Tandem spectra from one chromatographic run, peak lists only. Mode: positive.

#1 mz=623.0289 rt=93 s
229.9294 / 19%
267.0141 / 19%
337.1850 / 30%
393.9670 / 26%
413.9757 / 21%
468.2073 / 22%
477.9872 / 33%
540.0086 / 65%
547.2267 / 20%
623.0322 / 100%

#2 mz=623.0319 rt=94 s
206.9690 / 27%
326.3922 / 27%
393.9595 / 33%
413.9707 / 34%
475.9889 / 33%
477.9885 / 26%
540.0114 / 82%
558.0131 / 26%
621.0145 / 27%
623.0253 / 100%

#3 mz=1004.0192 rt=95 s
175.0261 / 9%
257.1006 / 12%
626.9578 / 10%
675.3955 / 12%
736.7560 / 9%
788.0328 / 11%
820.6094 / 9%
943.9893 / 100%
944.9987 / 39%
946.7675 / 9%

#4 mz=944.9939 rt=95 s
273.0799 / 38%
305.9759 / 52%
392.2343 / 53%
430.9618 / 56%
510.8979 / 38%
511.2798 / 36%
644.0195 / 42%
664.9496 / 64%
745.7939 / 42%
944.9980 / 100%

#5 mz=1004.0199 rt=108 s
655.6176 / 10%
741.8199 / 13%
746.2877 / 12%
825.2564 / 14%
916.6016 / 12%
943.9948 / 100%
944.0859 / 10%
944.1696 / 12%
944.9921 / 42%
946.6754 / 10%

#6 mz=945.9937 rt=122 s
329.0657 / 11%
439.0582 / 10%
596.4839 / 11%
731.7573 / 7%
758.3857 / 7%
766.8446 / 8%
770.5812 / 8%
878.5558 / 8%
943.9888 / 100%
946.0069 / 11%

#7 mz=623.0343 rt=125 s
168.0003 / 25%
331.0266 / 23%
393.9726 / 27%
413.9745 / 37%
476.0043 / 25%
476.9835 / 25%
477.9897 / 40%
540.0047 / 100%
541.0140 / 24%
623.0338 / 68%

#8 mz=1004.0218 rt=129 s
404.4969 / 9%
670.8467 / 8%
695.3829 / 9%
704.7127 / 10%
790.0147 / 8%
943.9905 / 100%
944.5544 / 10%
944.9960 / 28%
945.0859 / 10%
946.0555 / 8%

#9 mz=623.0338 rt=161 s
102.0386 / 40%
211.0785 / 46%
246.1455 / 47%
350.0403 / 38%
373.1761 / 51%
410.7094 / 42%
478.9836 / 50%
540.0079 / 100%
558.0252 / 42%
623.0347 / 69%

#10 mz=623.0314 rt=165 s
125.9893 / 28%
152.0580 / 34%
214.1303 / 22%
325.1472 / 21%
329.3687 / 23%
395.9621 / 21%
515.3238 / 22%
540.0105 / 100%
594.7473 / 20%
623.0323 / 80%

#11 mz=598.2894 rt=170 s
87.9146 / 17%
129.1008 / 18%
212.0963 / 16%
217.1186 / 100%
256.1670 / 19%
346.1644 / 30%
385.2071 / 61%
413.2754 / 16%
484.2377 / 23%
513.2396 / 18%

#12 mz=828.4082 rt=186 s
242.1463 / 16%
341.1488 / 17%
341.2247 / 11%
471.1620 / 8%
488.1989 / 100%
489.2042 / 20%
490.2023 / 11%
587.2599 / 17%
681.3649 / 11%
828.3995 / 42%

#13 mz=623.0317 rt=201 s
110.0720 / 43%
127.0844 / 100%
130.0692 / 38%
155.0810 / 38%
189.0908 / 64%
371.9806 / 39%
477.8913 / 38%
539.9967 / 88%
582.2007 / 42%
623.0344 / 83%

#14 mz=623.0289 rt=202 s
127.0876 / 32%
274.9058 / 32%
323.1322 / 32%
479.0025 / 39%
482.2462 / 32%
490.7693 / 33%
539.6732 / 38%
540.0114 / 61%
595.4889 / 39%
623.0295 / 100%

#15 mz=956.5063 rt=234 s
237.1099 / 19%
299.0956 / 13%
371.1938 / 100%
372.2000 / 44%
376.1884 / 13%
473.2616 / 14%
581.3282 / 25%
582.3412 / 25%
654.6305 / 15%
956.5145 / 28%

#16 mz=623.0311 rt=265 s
155.0087 / 34%
163.1104 / 35%
187.1443 / 35%
289.9402 / 36%
318.1884 / 35%
340.0051 / 38%
393.9768 / 35%
455.9729 / 37%
540.0038 / 100%
623.0334 / 80%

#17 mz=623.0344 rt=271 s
168.0003 / 30%
287.9432 / 26%
337.2068 / 29%
393.9745 / 26%
408.2715 / 26%
477.9870 / 26%
540.0002 / 100%
559.0164 / 46%
621.2964 / 26%
623.0251 / 86%

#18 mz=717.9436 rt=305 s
412.2825 / 100%
413.2872 / 20%
430.2963 / 48%
431.2996 / 33%
448.3042 / 46%
466.3143 / 73%
467.3156 / 35%
485.2872 / 15%
488.2967 / 28%
504.2603 / 42%

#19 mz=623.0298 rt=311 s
151.0865 / 42%
193.0999 / 38%
199.8703 / 60%
413.9786 / 47%
417.0621 / 38%
455.9743 / 48%
475.9898 / 42%
477.9858 / 39%
540.0103 / 68%
623.0276 / 100%

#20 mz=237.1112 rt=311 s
146.0688 / 10%
168.0696 / 18%
179.0605 / 33%
180.0680 / 33%
182.1421 / 10%
192.0636 / 20%
193.0746 / 41%
194.0829 / 100%
195.0918 / 23%
206.0877 / 12%

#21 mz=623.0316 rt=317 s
211.0986 / 39%
271.9281 / 43%
286.0642 / 42%
455.9840 / 39%
457.9883 / 58%
478.9956 / 42%
489.1065 / 42%
540.0002 / 89%
619.6033 / 54%
623.0302 / 100%

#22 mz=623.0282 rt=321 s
191.9855 / 38%
293.1325 / 38%
336.9405 / 42%
366.9411 / 38%
367.6687 / 40%
448.9699 / 38%
478.0000 / 51%
524.9069 / 40%
540.0081 / 53%
623.0320 / 100%

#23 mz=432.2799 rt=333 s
136.9288 / 32%
158.0475 / 30%
159.1214 / 42%
172.9809 / 39%
224.1311 / 37%
228.1094 / 33%
245.0569 / 37%
247.1681 / 40%
312.0802 / 31%
432.2744 / 100%

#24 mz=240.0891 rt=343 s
139.0583 / 10%
143.0717 / 9%
179.0589 / 23%
181.0722 / 14%
192.0672 / 25%
193.0754 / 71%
194.0828 / 100%
195.0866 / 36%
196.0957 / 9%
226.0720 / 29%

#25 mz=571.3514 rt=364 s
190.9677 / 11%
244.8982 / 10%
280.3008 / 12%
286.1787 / 100%
287.1784 / 22%
301.1790 / 12%
331.3773 / 11%
369.1527 / 10%
381.0714 / 11%
411.9304 / 13%

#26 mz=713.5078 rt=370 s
85.0879 / 8%
211.2084 / 8%
282.2786 / 15%
283.2867 / 11%
299.3041 / 100%
300.3075 / 24%
437.1931 / 46%
438.1928 / 10%
524.6474 / 9%
590.8514 / 8%

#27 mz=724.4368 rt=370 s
370.1580 / 8%
437.1922 / 100%
438.1956 / 36%
439.1979 / 15%
453.1559 / 11%
454.1793 / 7%
467.1283 / 8%
478.0956 / 7%
572.5195 / 7%
684.3773 / 7%

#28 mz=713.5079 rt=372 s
259.1154 / 10%
287.0567 / 11%
299.3051 / 100%
300.3105 / 27%
301.1652 / 11%
391.1128 / 12%
410.2176 / 13%
417.8538 / 11%
437.1923 / 34%
438.1946 / 18%

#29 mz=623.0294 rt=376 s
240.9760 / 32%
289.2013 / 31%
354.1652 / 33%
393.9681 / 60%
409.0912 / 34%
424.4294 / 35%
437.1923 / 36%
540.0043 / 100%
558.0165 / 41%
623.0291 / 47%

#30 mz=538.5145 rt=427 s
174.0703 / 15%
177.1151 / 15%
264.2686 / 100%
265.1732 / 17%
265.2679 / 34%
268.1880 / 13%
282.2766 / 17%
313.1277 / 13%
321.1987 / 13%
438.1219 / 16%

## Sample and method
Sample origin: Pseudomonas aeruginosa
Acquired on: maXis
Strain: PACF09
Treatment: no bicarbonate (control)
Project: Bicarbonate and Pseudomonas 3D
